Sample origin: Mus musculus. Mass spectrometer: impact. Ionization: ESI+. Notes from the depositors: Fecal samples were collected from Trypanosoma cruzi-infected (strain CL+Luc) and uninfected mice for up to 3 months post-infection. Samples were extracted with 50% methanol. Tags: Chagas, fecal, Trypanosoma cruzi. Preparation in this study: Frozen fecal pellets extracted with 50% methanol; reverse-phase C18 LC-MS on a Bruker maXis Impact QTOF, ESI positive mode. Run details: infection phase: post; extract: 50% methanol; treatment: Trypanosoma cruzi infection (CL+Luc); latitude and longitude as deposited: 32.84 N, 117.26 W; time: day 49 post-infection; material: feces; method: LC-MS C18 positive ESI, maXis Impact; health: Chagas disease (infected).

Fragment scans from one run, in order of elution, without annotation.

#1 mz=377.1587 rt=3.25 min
# m/e,relative abundance
84.0851,5
110.0756,3
116.0752,3
120.0866,3
124.0796,4
126.0252,5
129.1059,3
133.1041,2
152.0749,5
172.0903,20
173.0973,2
173.1375,3
175.0768,3
198.0677,5
200.0837,7
209.0980,3
216.0800,11
222.0820,7
243.0907,100
244.0951,11
315.1213,2
359.1344,5

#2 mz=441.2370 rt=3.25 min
# m/e,relative abundance
120.0854,90
130.0691,10
132.0858,27
144.1057,11
150.0580,11
162.0936,11
171.0824,18
198.0950,55
210.1123,10
212.1328,11
214.0515,40
228.1063,16
246.1174,19
251.1280,33
264.1271,45
265.1324,10
291.1727,36
311.1789,24
357.1842,100
358.1881,24
387.1944,18
405.2028,46

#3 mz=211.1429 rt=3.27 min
# m/e,relative abundance
67.0602,8
79.0598,17
81.0757,29
85.0717,8
91.0597,43
93.0736,20
95.0549,20
95.0887,8
105.0747,72
109.0689,55
109.1051,14
113.0638,11
119.0907,15
123.1234,8
131.0877,15
133.1056,100
134.1104,7
137.0632,9
147.1210,25
151.1155,64
155.0735,11
175.1143,10

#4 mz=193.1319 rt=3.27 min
# m/e,relative abundance
79.0608,5
91.0595,33
93.0761,3
103.0586,2
104.0541,2
105.0507,5
105.0750,50
106.0776,3
115.0593,2
117.0741,2
118.0705,6
119.0905,6
128.0540,45
129.0555,8
131.0898,8
132.0493,15
133.0511,4
133.1056,62
134.1088,5
146.0643,100
147.0674,15
147.1226,3

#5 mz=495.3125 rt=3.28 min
# m/e,relative abundance
84.0855,6
100.0806,9
112.1171,24
129.1432,16
155.1221,33
213.0942,6
225.0942,26
229.2063,10
253.0882,10
271.0991,9
285.1053,7
324.1629,6
350.1774,14
351.1808,6
421.2146,34
422.2179,8
452.2558,34
453.2605,9
466.2723,100
467.2733,39
478.2720,41
479.2729,14

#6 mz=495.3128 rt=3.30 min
# m/e,relative abundance
84.0865,8
100.0806,13
112.1166,21
129.1433,17
155.1226,34
171.1524,7
213.0947,7
225.0943,26
229.2062,9
253.0888,10
271.0992,9
324.1620,9
350.1784,18
368.1879,9
421.2148,37
422.2172,12
452.2560,30
453.2585,9
466.2721,100
467.2760,32
478.2727,42
479.2755,14

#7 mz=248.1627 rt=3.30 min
# m/e,relative abundance
84.0864,16
91.0598,11
103.0592,5
104.0658,5
107.0545,20
112.1170,24
113.0759,12
119.0531,6
120.0614,9
129.1431,6
131.0544,14
133.1053,5
155.1226,63
156.1252,6
178.0834,5
179.0901,5
182.0757,6
197.1001,5
207.0831,6
210.0718,15
225.0946,100
226.0977,18

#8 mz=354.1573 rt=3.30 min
# m/e,relative abundance
122.0641,9
130.0700,53
134.0647,23
146.0654,10
150.0588,85
152.0752,100
159.0968,15
161.0749,9
163.0905,39
181.1018,11
207.0797,14
225.0905,47
249.1064,25
250.1063,9
263.1204,11
267.1173,16
275.1188,18
279.1146,19
280.1216,12
281.1306,30
292.1464,15
293.1328,27

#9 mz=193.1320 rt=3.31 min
# m/e,relative abundance
79.0588,2
91.0600,10
105.0759,11
107.0546,6
117.0727,3
118.0697,5
128.0534,49
129.0569,8
131.0547,2
131.0891,2
132.0480,14
133.0527,3
133.1075,15
134.1105,2
135.0465,6
146.0643,100
147.0682,7
153.0609,2
191.1577,3

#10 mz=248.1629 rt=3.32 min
# m/e,relative abundance
84.0865,16
91.0599,11
103.0591,10
104.0660,5
107.0544,17
112.1168,27
113.0752,15
119.0534,9
120.0613,12
129.1437,5
131.0540,12
155.1224,60
156.1261,5
179.0892,5
182.0761,10
197.1010,5
207.0851,6
210.0715,18
211.0777,6
225.0945,100
226.0984,13
229.2051,5

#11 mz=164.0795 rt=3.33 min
# m/e,relative abundance
89.0446,6
91.0598,36
93.0624,5
94.0708,36
95.0584,5
104.0539,29
105.0506,8
116.0556,21
117.0612,11
118.0698,69
119.0540,12
122.0649,87
129.0476,9
134.0628,5
136.0822,18
146.0636,42
162.0599,39
164.0757,100

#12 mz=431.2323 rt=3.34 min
# m/e,relative abundance
70.0711,3
84.0849,3
89.0647,10
117.0384,3
121.0683,2
129.1076,4
133.0909,9
136.0799,2
137.0658,3
145.0335,30
146.0388,3
149.0649,21
156.0814,3
167.0742,5
177.0587,100
177.1141,3
178.0611,11
201.1294,3
221.1377,3
283.1798,3
343.1174,3
429.2499,3

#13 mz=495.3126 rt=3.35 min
# m/e,relative abundance
84.0866,7
100.0805,17
112.1168,26
129.1429,16
155.1221,41
171.1530,8
213.0949,9
225.0946,30
229.2053,10
253.0892,12
271.0999,9
324.1610,8
350.1772,18
368.1879,7
421.2144,39
422.2176,13
452.2569,35
453.2585,10
466.2718,100
467.2747,33
478.2725,48
479.2750,16

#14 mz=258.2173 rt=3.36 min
# m/e,relative abundance
70.0716,3
81.0756,4
95.0909,4
140.1107,2
222.1891,36
223.1916,4
240.1995,100
241.2021,10

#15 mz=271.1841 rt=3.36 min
# m/e,relative abundance
84.0865,17
105.0759,5
107.0545,100
108.0577,10
112.1167,38
113.0762,10
121.0705,14
129.1424,9
135.0485,15
148.0556,7
150.0721,64
151.0778,11
155.1222,59
163.0800,24
165.0955,25
191.0740,45
192.0772,6
201.1139,6
206.1210,12
223.0312,6
229.2052,6
241.0423,5

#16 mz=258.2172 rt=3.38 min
# m/e,relative abundance
70.0712,4
81.0758,5
95.0906,6
121.1067,2
222.1885,33
223.1932,4
240.1993,100
241.2019,11

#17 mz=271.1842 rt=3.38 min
# m/e,relative abundance
84.0860,18
105.0750,5
107.0540,100
108.0574,8
112.1171,32
113.0760,12
121.0703,14
129.1429,7
133.0712,6
135.0487,20
148.0569,11
149.0630,6
150.0717,53
151.0774,7
155.1223,46
163.0793,21
165.0955,19
191.0739,44
206.1221,13
211.0372,5
223.0300,10
241.0395,6

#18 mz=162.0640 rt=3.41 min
# m/e,relative abundance
89.0429,30
116.0550,100
120.0489,11
134.0651,8
144.0493,51

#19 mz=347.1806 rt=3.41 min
# m/e,relative abundance
86.1029,3
110.0738,3
126.0263,3
130.0897,3
142.0887,3
151.0786,3
158.0790,3
163.0794,3
171.1215,3
173.1361,3
203.1402,3
217.1064,3
225.1007,3
227.1254,6
248.1001,4
255.1127,3
273.1263,11
275.1506,100
276.1524,10
287.1505,3
299.1032,3
315.1368,4

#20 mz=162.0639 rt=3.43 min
# m/e,relative abundance
89.0438,43
91.0596,5
92.0555,4
94.0744,5
116.0542,100
117.0564,8
120.0464,11
134.0629,10
144.0487,32
145.0514,4

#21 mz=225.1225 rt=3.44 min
# m/e,relative abundance
91.0592,52
93.0751,6
95.0562,7
103.0611,7
105.0748,29
107.0921,7
109.0686,6
117.0752,17
119.0699,5
119.0906,100
125.0630,8
131.0916,6
133.1062,43
137.1014,81
138.0994,8
143.0904,15
147.0850,11
151.1136,8
161.1008,18
162.0596,6
165.0941,10
179.1104,9

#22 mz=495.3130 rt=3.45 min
# m/e,relative abundance
112.1175,14
116.0761,6
129.1438,10
155.1223,32
156.0828,6
225.0961,12
229.2037,14
251.0741,9
251.1291,21
253.0919,7
265.1081,100
266.1060,16
267.1160,6
350.1811,8
421.2187,17
452.2606,12
466.2726,58
467.2762,19
476.2527,6
478.2729,24
479.2751,8
493.2826,42

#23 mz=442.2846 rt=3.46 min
# m/e,relative abundance
72.0869,5
107.0540,11
149.0640,5
205.1372,18
206.1214,100
207.1245,15
220.1366,7
223.1476,5
276.2106,12
277.1946,17
278.1974,3
294.2209,11
295.2246,2
425.2461,9
426.2480,3

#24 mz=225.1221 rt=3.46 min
# m/e,relative abundance
91.0598,38
93.0750,18
95.0565,13
105.0490,10
105.0772,14
107.0553,19
107.0893,9
117.0748,13
119.0898,83
121.1075,9
131.0894,13
133.1036,19
134.0656,9
135.0689,21
137.0673,9
137.1010,43
144.0473,9
145.0517,22
161.1004,9
162.0594,39
163.0630,100
164.0658,10

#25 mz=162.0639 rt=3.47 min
# m/e,relative abundance
89.0440,37
90.0457,3
92.0557,3
94.0708,5
116.0542,100
117.0388,3
117.0582,7
120.0501,14
129.0484,2
134.0641,13
144.0492,41
145.0516,3

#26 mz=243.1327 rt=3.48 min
# m/e,relative abundance
91.0591,24
105.0752,12
107.0938,7
117.0735,9
119.0907,100
120.0952,9
131.0907,7
133.0704,6
133.1070,19
137.1004,47
138.1049,7
147.0826,10
151.1210,5
161.0998,24
165.0944,16
179.1101,15

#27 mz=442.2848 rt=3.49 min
# m/e,relative abundance
72.0869,5
107.0540,13
112.1171,2
149.0643,5
205.1374,17
206.1213,100
207.1245,14
220.1370,6
223.1479,4
276.2106,11
277.1944,15
278.1972,3
294.2208,10
425.2468,7
426.2491,2

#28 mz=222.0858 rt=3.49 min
# m/e,relative abundance
107.0540,13
116.0546,4
134.0641,14
144.0490,15
148.0436,6
162.0594,100
163.0619,5
206.1215,3

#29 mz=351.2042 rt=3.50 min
# m/e,relative abundance
95.0902,5
107.0916,5
112.1183,5
119.0788,10
121.0349,6
121.1049,7
129.0737,6
129.1060,5
130.0685,8
131.0895,7
145.1048,11
146.1008,100
147.1051,10
150.0598,10
159.1217,7
175.1221,5
183.1230,5
192.1052,63
207.0695,7
264.1764,6
305.1890,5
306.2584,9

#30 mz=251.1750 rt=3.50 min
# m/e,relative abundance
92.0556,6
93.0782,5
105.0762,4
107.0523,5
132.0748,5
133.0788,11
133.1052,4
136.1024,5
147.0968,77
148.1012,9
161.0767,4
161.1121,81
162.1180,15
165.1066,12
175.0898,13
189.1059,11
193.0983,8
207.1170,53
208.1189,5
217.1030,12
235.0796,5
235.1115,100

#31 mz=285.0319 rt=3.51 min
# m/e,relative abundance
65.0458,3
92.0550,63
93.0580,5
108.0493,100
109.0531,6
110.0650,13
120.0607,4
130.0211,13
132.0185,4
152.0218,3
156.0159,95
157.0193,6
158.0141,2

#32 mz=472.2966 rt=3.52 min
# m/e,relative abundance
72.0867,9
107.0541,8
137.0638,24
149.0641,6
205.1380,15
206.1211,100
207.1244,14
220.1356,8
223.1456,6
235.1482,17
236.1314,97
237.1351,22
250.1474,8
276.2093,13
277.1952,20
294.2206,15
306.2208,15
307.2079,17
308.2106,7
324.2310,14
455.2563,21
456.2599,6

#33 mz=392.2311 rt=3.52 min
# m/e,relative abundance
70.0722,3
86.0656,6
86.1020,14
88.0812,8
98.1016,65
120.0854,12
123.1220,3
131.0861,3
137.0638,3
142.1266,7
155.1234,16
159.0971,3
166.0919,5
171.1532,37
172.1567,4
181.1389,6
199.1190,3
199.1476,100
200.1496,8
227.1433,4
319.1754,23
320.1782,5

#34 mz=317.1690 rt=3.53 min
# m/e,relative abundance
86.1020,4
109.0677,3
119.0924,3
131.0885,3
137.0639,7
140.0727,4
151.0817,13
155.0938,3
159.1201,3
165.0603,4
167.0741,5
179.0737,22
180.0772,3
202.1034,4
209.0860,3
211.0935,3
225.0783,12
226.0852,5
245.1399,100
246.1435,5
271.1108,9
315.1928,3

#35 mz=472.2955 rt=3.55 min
# m/e,relative abundance
72.0872,7
137.0640,21
179.0750,5
205.1384,14
206.1212,86
207.1229,16
220.1343,5
235.1480,21
236.1315,100
237.1353,13
250.1470,7
265.0992,6
276.2109,9
277.1955,14
294.2195,10
306.2206,15
307.2044,19
324.2320,13
455.2549,15
456.2601,8
469.1619,8
470.1568,11

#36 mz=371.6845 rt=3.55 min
# m/e,relative abundance
70.0713,19
83.0660,10
84.0497,9
86.1020,8
110.0760,100
111.0604,17
120.0853,34
121.0479,14
136.0429,7
139.0542,12
142.0361,19
153.0702,59
154.0671,11
170.0960,16
171.0275,12
181.0662,20
181.1011,9
217.1371,100
218.1393,15
232.0789,8
233.1703,9
245.1313,45

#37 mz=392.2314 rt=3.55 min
# m/e,relative abundance
70.0715,5
86.0658,7
86.1020,14
98.1020,71
99.1045,10
110.0754,7
113.0749,5
120.0851,19
126.0260,5
155.1227,15
156.0809,6
166.0913,6
171.1538,30
172.1557,6
181.1380,5
199.1477,67
200.1544,8
227.1423,6
235.1205,7
236.9983,12
319.1742,100
320.1797,14

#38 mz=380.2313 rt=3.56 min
# m/e,relative abundance
74.0666,7
86.1014,24
101.0778,8
107.0921,2
110.0768,3
116.0764,4
120.0857,9
126.1323,3
131.0885,3
142.1268,18
143.1221,7
166.0908,7
169.1374,6
177.0578,3
183.1196,3
187.1475,100
188.1517,11
195.1212,3
215.1442,3
245.1595,2
289.2072,3
364.2189,3

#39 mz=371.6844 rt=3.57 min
# m/e,relative abundance
70.0718,25
83.0661,9
84.0493,11
86.1019,7
110.0760,100
111.0600,18
120.0853,30
121.0465,14
136.0447,7
139.0547,16
142.0367,11
153.0704,48
154.0691,10
170.0954,12
171.0260,10
181.0644,14
181.1021,7
217.1372,79
218.1396,13
233.1675,8
245.1314,32
246.1348,6

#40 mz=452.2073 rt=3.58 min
# m/e,relative abundance
110.0759,5
120.0852,6
148.0083,8
157.9937,22
174.0250,7
177.0607,6
188.0385,25
206.1227,6
215.1275,21
216.1320,5
255.1600,6
260.0601,38
265.0936,5
273.1694,28
274.1746,7
299.1858,100
300.1891,15
318.1023,11
319.1047,5
376.1436,7
394.1542,5
412.1103,6

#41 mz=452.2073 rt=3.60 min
# m/e,relative abundance
84.0874,7
116.0761,8
124.0804,7
126.0955,22
148.0075,7
157.9928,17
180.1048,8
187.1481,8
188.0390,16
206.1200,12
215.1287,24
239.1799,97
240.1840,14
260.0590,28
273.1708,48
299.1861,100
300.1875,19
376.1438,12
394.1541,11
412.1139,18
427.1995,9
430.1189,10

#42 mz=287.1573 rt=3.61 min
# m/e,relative abundance
84.0839,5
92.0562,39
93.0748,7
95.0902,7
105.0769,6
107.0894,7
108.0487,63
110.0741,9
119.0915,5
130.0220,10
131.0892,6
133.1052,6
137.0642,5
145.1059,14
147.0850,6
156.0160,46
157.1036,5
161.1369,6
171.1260,6
184.0637,6
215.1291,100
241.1550,6

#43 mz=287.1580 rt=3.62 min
# m/e,relative abundance
92.0549,12
93.0757,4
97.0685,3
105.0743,5
107.0909,4
108.0492,32
117.0741,3
119.0903,5
121.1026,3
123.0859,3
130.0207,4
130.0708,5
131.0916,4
133.1033,6
144.1057,3
147.0859,4
151.0784,4
156.0155,22
157.0891,3
175.1149,4
215.1294,100
216.1370,8

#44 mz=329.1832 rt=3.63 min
# m/e,relative abundance
105.0748,5
107.0546,6
110.0650,7
121.0694,5
123.0490,35
124.0798,9
125.0755,8
128.0750,6
137.0640,5
140.0757,6
142.0904,9
149.0645,83
151.0552,12
152.0754,100
153.0786,8
159.1204,5
161.0623,25
165.0588,8
170.0855,39
259.1198,18
282.1477,13
295.0983,6

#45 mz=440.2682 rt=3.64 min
# m/e,relative abundance
119.0539,12
120.0858,10
147.0489,76
148.0547,10
201.0580,76
204.1053,33
206.1187,55
256.0632,30
263.0726,13
265.0909,12
277.1953,12
291.0687,19
292.2056,20
294.2199,22
296.1028,11
297.1138,16
298.1096,10
304.2068,10
323.0942,100
324.0986,30
394.1722,14
422.1613,31

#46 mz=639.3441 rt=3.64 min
# m/e,relative abundance
116.0750,33
120.0852,23
218.1059,18
236.1163,19
251.1429,15
263.1424,100
264.1453,16
265.1574,30
269.1529,15
279.1364,29
293.1522,29
295.1682,56
313.1787,57
323.1638,41
331.1895,44
341.1741,36
359.1832,23
440.2204,21
470.2308,24
555.2829,15
585.2937,17
621.3144,14

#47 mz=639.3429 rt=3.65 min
# m/e,relative abundance
116.0753,35
120.0850,23
218.1058,27
236.1159,25
251.1424,16
263.1422,100
264.1465,16
265.1575,37
269.1535,13
279.1370,26
293.1529,33
295.1682,59
297.1472,18
313.1789,61
323.1629,47
331.1887,45
341.1728,33
359.1834,23
440.2211,23
470.2311,25
555.2832,15
585.2932,15

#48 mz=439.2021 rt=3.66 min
# m/e,relative abundance
126.0258,7
147.0485,100
148.0518,14
201.0583,21
204.1045,55
205.1083,8
206.1196,19
211.0787,8
253.0890,14
256.0627,11
275.1791,16
277.1958,7
291.0700,10
292.2058,36
295.0978,7
304.2021,6
313.1090,8
323.0956,36
324.1004,7
364.2041,10
422.1639,12
436.2231,7

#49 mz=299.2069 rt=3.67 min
# m/e,relative abundance
79.0601,7
84.0864,10
96.0864,7
105.0747,8
107.0525,9
124.0802,100
124.1180,13
125.0836,7
126.0957,11
133.1076,16
140.1113,92
141.1165,7
145.1048,10
147.0850,12
152.1152,7
161.1004,13
189.0938,9
217.1745,7
223.0798,7
253.1965,7
255.1158,13
255.1734,24

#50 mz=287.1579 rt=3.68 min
# m/e,relative abundance
158.0656,3
215.1291,100
216.1316,8

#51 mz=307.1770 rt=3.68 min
# m/e,relative abundance
105.0492,3
119.0867,3
120.0868,2
122.0654,4
124.0798,9
126.0941,4
133.1051,3
136.0799,77
137.0829,4
138.0957,51
139.0994,3
140.0759,3
145.1059,4
147.1180,4
152.0748,10
157.1064,3
159.1230,3
164.0745,100
165.0792,9
166.0884,3
180.1022,3
182.0827,5

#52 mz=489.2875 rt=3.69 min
# m/e,relative abundance
84.0865,4
86.1003,4
88.0814,3
98.1002,11
110.0764,4
116.0751,30
117.0786,4
120.0854,39
121.0868,5
145.0649,60
155.1225,5
171.1533,22
172.1580,4
177.0584,4
199.1468,100
200.1502,12
227.1419,34
231.1397,8
263.1432,26
264.1481,5
329.2112,4
487.2659,3

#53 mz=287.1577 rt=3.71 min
# m/e,relative abundance
93.0748,2
157.0898,2
215.1286,100
216.1333,9
217.1384,2

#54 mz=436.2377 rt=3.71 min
# m/e,relative abundance
110.0779,10
120.0868,17
129.1092,10
145.0310,19
147.0491,14
201.0593,12
204.1066,18
206.1228,13
253.0878,32
265.0902,15
290.0863,12
291.0692,58
292.0737,10
293.0844,12
320.1315,17
323.0918,20
348.1257,100
349.1328,25
363.2012,16
378.0611,20
419.1982,42
420.2053,12

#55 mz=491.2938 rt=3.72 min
# m/e,relative abundance
84.0878,3
86.1024,3
88.0818,3
98.1016,10
99.0605,5
116.0753,22
120.0847,23
129.1074,3
136.0810,3
145.0653,100
146.0679,8
155.1226,3
158.1235,3
171.1538,16
181.1335,3
199.1476,70
200.1505,10
227.1125,3
227.1435,23
263.1436,18
264.1412,3
311.2128,3

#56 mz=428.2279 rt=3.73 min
# m/e,relative abundance
70.0715,14
84.0498,21
86.1016,36
93.0496,9
101.0759,16
110.0760,97
120.0855,36
121.0482,10
171.0277,15
181.0994,12
183.1174,11
208.1105,15
215.0546,9
217.1376,100
218.1394,16
232.0786,42
233.1679,14
245.1314,60
246.1337,10
273.1268,27
329.1287,10
358.2155,10

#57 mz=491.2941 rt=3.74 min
# m/e,relative abundance
86.1016,9
98.1005,10
110.0751,6
116.0755,19
120.0849,24
129.1066,5
130.0720,6
131.0896,5
145.0651,100
146.0660,9
151.1186,5
155.1225,8
166.0903,5
171.1530,26
181.1378,5
199.1484,91
200.1497,7
227.1422,34
263.1083,5
263.1418,15
405.1649,5
489.2565,5

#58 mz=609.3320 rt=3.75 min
# m/e,relative abundance
116.0759,34
120.0852,29
170.0847,14
188.0963,27
206.1055,100
207.1092,16
221.1334,16
249.1259,23
253.1630,12
263.1420,98
264.1459,13
265.1582,69
283.1687,40
293.1527,55
301.1767,35
311.1643,23
319.1896,50
320.1923,17
329.1747,18
347.1831,45
440.2167,18
494.2519,12

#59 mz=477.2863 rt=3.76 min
# m/e,relative abundance
86.1019,6
101.0758,3
116.0755,33
117.0777,2
120.0851,38
121.0886,4
126.0268,2
142.1277,4
143.1224,3
147.1214,2
187.1481,100
188.1514,12
193.1261,3
215.1425,27
216.1459,3
263.1422,26
264.1449,5
354.2293,6
407.2284,3

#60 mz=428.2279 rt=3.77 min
# m/e,relative abundance
81.0763,11
84.0498,15
86.1023,31
101.0761,15
110.0765,63
120.0851,22
123.1228,13
159.0691,19
182.0854,11
208.1108,12
209.0978,12
216.1271,68
217.1359,48
218.1394,13
232.0779,20
245.1303,42
255.1156,23
273.1263,100
274.1270,19
298.2185,13
426.2167,16
428.2337,17

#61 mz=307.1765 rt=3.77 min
# m/e,relative abundance
105.0752,5
119.0910,7
124.0801,14
126.0957,8
133.1052,6
136.0811,62
137.0850,8
138.0958,37
139.1008,7
145.1076,7
152.0739,7
162.0589,36
164.0748,100
165.0783,7
166.0897,16
176.0852,6
182.0839,6
194.0964,8
228.0506,21
229.0575,16
241.1978,7
247.0785,5

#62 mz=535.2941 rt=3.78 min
# m/e,relative abundance
86.0658,5
86.1021,15
112.0802,9
116.0753,53
120.0853,42
130.0905,8
132.0698,62
133.0736,4
159.0808,4
225.1633,31
226.1671,4
227.1407,6
243.1740,9
245.1530,100
246.1559,15
253.1571,24
263.1420,73
264.1454,10
271.1693,6
273.1473,35
274.1532,6
533.2651,5

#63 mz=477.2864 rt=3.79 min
# m/e,relative abundance
86.1020,5
101.0756,4
116.0754,34
117.0786,2
120.0854,43
121.0887,5
126.0259,3
142.1272,6
143.1235,4
187.1482,100
188.1503,11
215.1425,26
216.1458,3
263.1427,27
264.1454,5
354.2320,3
362.2102,2
407.2296,3
